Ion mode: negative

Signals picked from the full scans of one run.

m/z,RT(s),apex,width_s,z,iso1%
452.152,421,9.7e5,10,-,-
402.103,421,9.0e5,18,1,27
189.075,421,7.1e5,31,-,-
296.061,421,4.9e5,14,-,-
194.975,421,3.3e5,12,-,-
151.038,421,3.2e5,39,-,-
155.070,421,2.0e5,18,-,-
111.044,421,1.9e5,12,-,-
277.092,421,1.6e5,19,-,-
169.049,421,1.5e5,16,-,-
107.049,421,1.2e5,12,-,-
177.039,423,1.2e6,16,-,-
383.149,423,7.7e5,14,-,-
387.163,423,7.0e5,11,-,-
436.157,423,4.4e5,14,1,29
143.555,423,3.9e5,12,-,-
208.036,423,2.5e5,21,-,-
95.979,423,2.1e5,23,-,-
299.042,423,1.8e5,18,-,-
277.030,423,1.7e5,16,-,-
130.049,424,1.1e6,20,-,-
424.137,424,1.1e6,11,1,22
75.007,424,8.9e5,9,-,-
195.062,424,5.9e5,12,-,-
485.182,424,5.9e5,11,-,-
422.141,424,4.6e5,7,-,-
256.049,424,4.1e5,25,-,-
308.110,424,4.0e5,11,-,-
183.012,424,2.8e5,14,-,-
194.978,424,2.4e5,16,-,-
160.511,424,2.3e5,44,-,-
356.063,424,1.3e5,12,-,-
91.049,426,1.4e6,16,-,-
310.124,426,8.6e5,14,-,-
394.128,426,6.2e5,9,-,-
168.049,426,5.5e5,11,-,-
92.046,426,5.3e5,15,-,-
689.109,426,3.4e5,33,-,-
235.081,426,3.3e5,11,-,-
125.059,426,2.5e5,50,-,-
